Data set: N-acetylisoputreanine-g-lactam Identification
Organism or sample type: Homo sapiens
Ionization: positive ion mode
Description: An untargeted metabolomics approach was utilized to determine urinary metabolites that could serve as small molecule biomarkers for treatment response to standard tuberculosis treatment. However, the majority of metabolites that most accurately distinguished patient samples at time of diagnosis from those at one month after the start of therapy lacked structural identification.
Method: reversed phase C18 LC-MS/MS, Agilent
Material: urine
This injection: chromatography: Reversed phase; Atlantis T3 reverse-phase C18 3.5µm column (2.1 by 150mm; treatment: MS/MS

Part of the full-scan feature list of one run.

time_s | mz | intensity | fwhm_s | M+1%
1295 | 61.299 | 1.3e3 | 7 | -
1296 | 219.997 | 1.3e3 | 17 | -
1296 | 113.059 | 2.2e3 | 37 | -
1296 | 239.153 | 1.7e3 | 9 | -
1296 | 137.075 | 1.4e3 | 11 | -
1297 | 129.103 | 2.3e3 | 26 | -
1297 | 84.031 | 1.9e3 | 12 | -
1297 | 160.100 | 1.8e3 | 8 | -
1298 | 110.034 | 2.9e3 | 6 | -
1298 | 91.044 | 1.5e3 | 6 | -
1300 | 111.058 | 1.4e3 | 4 | -
1300 | 223.002 | 1.6e3 | 13 | -
1301 | 183.070 | 2.2e3 | 4 | -
1301 | 176.996 | 1.6e3 | 4 | -
1302 | 202.053 | 1.8e3 | 17 | -
1303 | 185.046 | 2.8e3 | 87 | -
1303 | 100.378 | 2.3e3 | 7 | -
1303 | 160.097 | 1.9e3 | 22 | -
1303 | 131.984 | 1.7e3 | 4 | -
1303 | 222.001 | 1.3e3 | 21 | -
1303 | 189.056 | 2.0e3 | 6 | -
1303 | 213.130 | 1.9e3 | 8 | -
1303 | 255.032 | 1.8e3 | 57 | -
1303 | 100.471 | 1.6e3 | 7 | -
1303 | 123.016 | 1.4e3 | 4 | -
1304 | 144.102 | 2.8e3 | 32 | -
1304 | 113.062 | 1.7e3 | 6 | -
1304 | 300.211 | 1.5e3 | 10 | -
1305 | 133.106 | 2.1e3 | 15 | -
1305 | 91.042 | 1.5e3 | 18 | -
1305 | 153.075 | 1.8e3 | 5 | -
1305 | 146.080 | 1.7e3 | 5 | -
1306 | 168.066 | 1.9e3 | 5 | -
1306 | 145.087 | 1.9e3 | 11 | -
1306 | 111.055 | 1.5e3 | 6 | -
1307 | 176.993 | 1.5e3 | 5 | -
1308 | 181.072 | 2.2e3 | 13 | -
1308 | 110.057 | 1.5e3 | 5 | -
1309 | 152.097 | 2.3e3 | 3 | -
1309 | 138.058 | 1.8e3 | 11 | -
1310 | 98.993 | 1.3e3 | 12 | -
1311 | 133.104 | 2.4e3 | 25 | -
1311 | 113.058 | 2.1e3 | 19 | -
1311 | 89.066 | 1.7e3 | 5 | -
1311 | 176.996 | 1.6e3 | 3 | -
1311 | 130.092 | 2.3e3 | 7 | -
1311 | 168.068 | 2.1e3 | 43 | -
1311 | 91.042 | 1.7e3 | 14 | -
1311 | 239.151 | 1.5e3 | 3 | -
1312 | 152.104 | 2.6e3 | 7 | -
1312 | 102.054 | 2.2e3 | 7 | -
1312 | 84.028 | 2.2e3 | 10 | -
1312 | 146.977 | 1.4e3 | 68 | -
1313 | 87.094 | 1.4e3 | 6 | -
1313 | 202.050 | 1.8e3 | 15 | -
1314 | 129.052 | 2.0e3 | 5 | -
1314 | 333.119 | 1.7e3 | 9 | -
1314 | 60.051 | 1.3e3 | 15 | -
1315 | 189.051 | 2.2e3 | 7 | -
1315 | 131.986 | 1.9e3 | 8 | -
1315 | 153.069 | 1.8e3 | 4 | -
1315 | 388.982 | 1.5e3 | 21 | -
1315 | 131.073 | 1.4e3 | 33 | -
1315 | 219.996 | 1.4e3 | 13 | -
1316 | 99.091 | 2.2e3 | 157 | -
1316 | 61.227 | 2.0e3 | 7 | -
1317 | 89.062 | 2.1e3 | 30 | -
1317 | 130.088 | 2.0e3 | 6 | -
1317 | 162.970 | 1.5e3 | 9 | -
1318 | 183.071 | 2.2e3 | 7 | -
1318 | 61.229 | 2.0e3 | 7 | -
1319 | 111.056 | 1.6e3 | 5 | -
1319 | 73.065 | 2.0e3 | 74 | -
1319 | 223.000 | 1.8e3 | 18 | -
1320 | 110.035 | 2.9e3 | 13 | -
1320 | 129.016 | 1.6e3 | 24 | -
1321 | 129.056 | 1.7e3 | 7 | -
1321 | 219.999 | 1.4e3 | 12 | -
1321 | 152.097 | 2.7e3 | 11 | -
1321 | 195.124 | 2.2e3 | 23 | -
1321 | 102.052 | 2.2e3 | 8 | -
1321 | 219.209 | 1.5e3 | 31 | -
1322 | 239.148 | 1.6e3 | 9 | -
1323 | 105.036 | 2.6e3 | 15 | -
1323 | 201.160 | 2.3e3 | 7 | -
1323 | 100.935 | 1.9e3 | 31 | -
1323 | 150.936 | 1.3e3 | 9 | -
1325 | 160.098 | 1.5e3 | 8 | -
1325 | 131.981 | 1.5e3 | 4 | -
1325 | 110.031 | 3.0e3 | 3 | -
1325 | 145.052 | 3.0e3 | 9 | -
1325 | 181.073 | 1.9e3 | 25 | -
1325 | 127.042 | 1.6e3 | 15 | -
1325 | 112.112 | 1.6e3 | 19 | -
1326 | 130.088 | 2.3e3 | 13 | -
1327 | 87.088 | 1.6e3 | 10 | -
1327 | 299.022 | 1.6e3 | 40 | -
1327 | 222.000 | 1.4e3 | 14 | -
1328 | 110.035 | 2.8e3 | 5 | -
1328 | 146.083 | 2.5e3 | 50 | -
1328 | 138.061 | 1.8e3 | 27 | -
1329 | 145.043 | 2.7e3 | 5 | -
1329 | 189.053 | 2.3e3 | 17 | -
1329 | 145.084 | 2.1e3 | 5 | -
1330 | 215.997 | 1.6e3 | 79 | -
1331 | 123.062 | 2.7e3 | 15 | -
1331 | 137.076 | 1.5e3 | 7 | -
1331 | 100.493 | 1.5e3 | 6 | -
1332 | 183.147 | 2.3e3 | 39 | -
1333 | 117.070 | 3.0e3 | 42 | -
1333 | 219.999 | 1.4e3 | 5 | -
1333 | 102.053 | 2.4e3 | 11 | -
1333 | 299.023 | 1.3e3 | 15 | -
1334 | 202.051 | 2.0e3 | 15 | -
1334 | 158.972 | 1.7e3 | 5 | -
1335 | 201.158 | 2.4e3 | 11 | -
1335 | 189.055 | 2.2e3 | 9 | -
1335 | 160.142 | 2.0e3 | 37 | -
1335 | 158.975 | 1.4e3 | 7 | -
1336 | 105.040 | 2.6e3 | 21 | -
1336 | 113.060 | 1.8e3 | 13 | -
1337 | 153.074 | 1.8e3 | 8 | -
1337 | 239.152 | 1.5e3 | 16 | -
1338 | 163.045 | 2.5e3 | 7 | -
1339 | 118.017 | 2.4e3 | 43 | -
1339 | 130.092 | 2.4e3 | 10 | -
1339 | 129.059 | 1.6e3 | 7 | -
1339 | 107.024 | 1.3e3 | 17 | -
1339 | 159.069 | 2.9e3 | 5 | -
1339 | 388.987 | 1.5e3 | 4 | -
1340 | 183.069 | 2.5e3 | 11 | -
1341 | 145.045 | 2.6e3 | 6 | -
1341 | 91.043 | 1.6e3 | 48 | -
1342 | 189.053 | 2.5e3 | 23 | -
1342 | 98.999 | 1.7e3 | 13 | -
1343 | 84.029 | 2.1e3 | 6 | -
1343 | 176.992 | 1.8e3 | 5 | -
1343 | 160.096 | 1.8e3 | 7 | -
1343 | 160.145 | 1.5e3 | 5 | -
1343 | 146.976 | 1.4e3 | 9 | -
1343 | 100.395 | 2.1e3 | 8 | -
1344 | 176.994 | 2.3e3 | 45 | -
1344 | 111.056 | 1.3e3 | 13 | -
1345 | 138.058 | 1.9e3 | 31 | -
1345 | 131.984 | 1.8e3 | 33 | -
1345 | 144.102 | 2.9e3 | 27 | -
1345 | 129.102 | 2.1e3 | 5 | -
1346 | 117.071 | 2.9e3 | 15 | -
1346 | 153.069 | 2.1e3 | 9 | -
1346 | 61.279 | 1.6e3 | 11 | -
1347 | 194.999 | 1.9e3 | 35 | -
1347 | 102.054 | 2.6e3 | 21 | -
1348 | 152.101 | 2.9e3 | 35 | -
1349 | 98.061 | 1.5e3 | 48 | -
1349 | 154.070 | 1.4e3 | 14 | -
1349 | 100.354 | 2.6e3 | 4 | -
1349 | 201.156 | 2.3e3 | 8 | -
1349 | 146.080 | 2.1e3 | 5 | -
1350 | 87.092 | 2.3e3 | 32 | -
1350 | 158.975 | 1.8e3 | 9 | -
1350 | 151.099 | 1.4e3 | 15 | -
1351 | 116.976 | 1.6e3 | 9 | -
1351 | 113.056 | 2.1e3 | 27 | -
1351 | 61.226 | 2.1e3 | 11 | -
1351 | 158.086 | 1.4e3 | 8 | -
1352 | 388.987 | 1.5e3 | 11 | -
1353 | 123.015 | 1.6e3 | 24 | -
1353 | 153.075 | 1.5e3 | 9 | -
1353 | 211.115 | 1.4e3 | 7 | -
1353 | 123.060 | 2.2e3 | 11 | -
1353 | 100.936 | 1.6e3 | 8 | -
1354 | 219.208 | 1.5e3 | 14 | -
1355 | 160.097 | 1.7e3 | 11 | -
1355 | 61.279 | 1.5e3 | 3 | -
1355 | 98.995 | 1.4e3 | 7 | -
1355 | 379.027 | 1.3e3 | 29 | -
1356 | 131.075 | 1.4e3 | 6 | -
1357 | 176.996 | 2.2e3 | 15 | -
1357 | 202.055 | 1.8e3 | 11 | -
1357 | 126.054 | 1.5e3 | 19 | -
1357 | 349.187 | 1.5e3 | 13 | -
1357 | 239.151 | 1.4e3 | 19 | -
1357 | 146.082 | 2.3e3 | 13 | -
1358 | 183.145 | 2.1e3 | 5 | -
1358 | 181.069 | 1.9e3 | 13 | -
1359 | 183.069 | 2.6e3 | 5 | -
1359 | 129.104 | 1.8e3 | 6 | -
1359 | 195.123 | 2.1e3 | 21 | -
1359 | 130.094 | 2.1e3 | 5 | -
1359 | 181.073 | 2.0e3 | 24 | -
1360 | 195.001 | 1.8e3 | 27 | -
1360 | 129.016 | 1.6e3 | 27 | -
1361 | 152.094 | 2.7e3 | 3 | -
1361 | 146.086 | 2.0e3 | 9 | -
1361 | 112.113 | 2.0e3 | 33 | -
1362 | 255.033 | 1.8e3 | 13 | -
1363 | 118.018 | 2.1e3 | 19 | -
1363 | 160.144 | 1.7e3 | 5 | -
1363 | 89.065 | 1.8e3 | 22 | -
1363 | 299.021 | 1.6e3 | 20 | -
